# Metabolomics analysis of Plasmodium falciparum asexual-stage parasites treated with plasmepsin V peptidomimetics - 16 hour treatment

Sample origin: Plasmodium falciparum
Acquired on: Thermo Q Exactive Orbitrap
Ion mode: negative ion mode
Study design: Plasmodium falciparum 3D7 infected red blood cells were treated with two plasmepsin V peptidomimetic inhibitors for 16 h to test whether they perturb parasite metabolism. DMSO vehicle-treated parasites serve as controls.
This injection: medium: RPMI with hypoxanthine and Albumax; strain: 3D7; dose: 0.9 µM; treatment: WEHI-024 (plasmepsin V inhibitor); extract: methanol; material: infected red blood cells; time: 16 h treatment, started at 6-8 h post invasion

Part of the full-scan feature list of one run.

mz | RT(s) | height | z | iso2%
732.429 | 145 | 7.4e4 | - | -
100.974 | 145 | 6.5e4 | - | -
122.953 | 145 | 6.3e4 | - | -
188.962 | 145 | 5.2e4 | - | -
143.071 | 145 | 5.2e4 | - | -
717.445 | 145 | 4.7e4 | - | -
878.212 | 146 | 8.1e4 | - | -
143.035 | 146 | 6.0e4 | - | -
238.108 | 146 | 4.5e4 | - | -
661.452 | 147 | 6.2e4 | - | -
767.748 | 147 | 5.1e4 | - | -
739.433 | 147 | 4.8e4 | - | -
288.157 | 147 | 4.5e4 | - | -
873.381 | 148 | 1.0e5 | - | -
655.290 | 148 | 6.0e4 | - | -
842.761 | 148 | 5.9e4 | - | -
325.904 | 148 | 5.3e4 | - | -
233.155 | 148 | 5.3e4 | - | -
527.335 | 148 | 5.0e4 | - | -
951.693 | 148 | 4.5e4 | - | -
813.736 | 149 | 1.2e5 | - | -
188.973 | 149 | 6.7e4 | - | -
633.298 | 149 | 6.5e4 | - | -
228.894 | 149 | 6.1e4 | - | -
1248.583 | 149 | 5.2e4 | - | -
103.413 | 149 | 4.6e4 | - | -
758.778 | 150 | 1.1e5 | - | -
557.842 | 150 | 8.1e4 | - | -
888.042 | 150 | 5.0e4 | - | -
188.904 | 150 | 4.5e4 | - | -
736.799 | 152 | 1.1e5 | - | -
186.972 | 152 | 9.8e4 | - | -
789.785 | 152 | 5.6e4 | - | -
220.147 | 152 | 5.6e4 | - | -
686.281 | 153 | 1.1e5 | - | -
256.236 | 153 | 8.2e4 | - | -
966.015 | 153 | 7.9e4 | - | -
932.693 | 153 | 7.2e4 | - | -
633.798 | 153 | 5.4e4 | - | -
250.037 | 153 | 5.4e4 | - | -
738.115 | 154 | 8.8e4 | - | -
762.486 | 154 | 6.9e4 | - | -
845.466 | 154 | 4.6e4 | - | -
758.768 | 155 | 9.1e4 | - | -
224.166 | 155 | 9.0e4 | - | -
504.859 | 155 | 5.0e4 | - | -
754.753 | 155 | 4.7e4 | - | -
377.983 | 155 | 4.6e4 | - | -
684.110 | 156 | 7.8e4 | - | -
944.025 | 156 | 6.9e4 | - | -
122.958 | 157 | 6.5e4 | - | -
290.029 | 157 | 4.9e4 | - | -
972.683 | 158 | 7.6e4 | - | -
746.756 | 158 | 6.6e4 | - | -
100.979 | 158 | 6.5e4 | - | -
122.984 | 158 | 5.3e4 | - | -
878.713 | 158 | 4.7e4 | - | -
789.736 | 158 | 4.5e4 | - | -
295.406 | 159 | 1.2e5 | - | -
792.746 | 159 | 5.5e4 | - | -
1015.676 | 159 | 5.2e4 | - | -
752.770 | 159 | 4.8e4 | - | -
228.968 | 159 | 4.2e4 | - | -
188.917 | 160 | 5.6e4 | - | -
171.067 | 160 | 5.2e4 | - | -
390.379 | 160 | 4.9e4 | - | -
803.073 | 160 | 4.6e4 | - | -
652.820 | 160 | 5.8e4 | - | -
655.291 | 160 | 4.8e4 | - | -
1089.639 | 161 | 1.0e5 | - | -
864.732 | 161 | 9.3e4 | - | -
772.748 | 161 | 8.1e4 | - | -
845.728 | 161 | 5.3e4 | - | -
233.155 | 161 | 5.0e4 | - | -
689.452 | 161 | 4.6e4 | - | -
1049.986 | 162 | 8.6e4 | - | -
188.954 | 162 | 6.9e4 | - | -
853.756 | 162 | 6.8e4 | - | -
682.127 | 162 | 6.3e4 | - | -
906.737 | 162 | 6.0e4 | - | -
548.826 | 162 | 5.0e4 | - | -
643.798 | 163 | 1.3e5 | - | -
303.909 | 163 | 1.2e5 | - | -
873.381 | 163 | 1.1e5 | - | -
129.056 | 163 | 5.3e4 | - | -
1085.311 | 163 | 5.0e4 | - | -
789.782 | 164 | 6.2e4 | - | -
188.907 | 164 | 5.9e4 | - | -
1142.618 | 165 | 1.0e5 | - | -
122.958 | 165 | 6.8e4 | - | -
817.401 | 165 | 6.2e4 | - | -
580.815 | 165 | 5.9e4 | - | -
105.936 | 165 | 5.0e4 | - | -
767.416 | 166 | 1.8e5 | - | -
515.850 | 166 | 1.3e5 | - | -
188.962 | 166 | 6.7e4 | - | -
100.974 | 166 | 6.5e4 | - | -
1037.157 | 166 | 6.5e4 | - | -
122.952 | 166 | 5.8e4 | - | -
622.318 | 166 | 5.5e4 | - | -
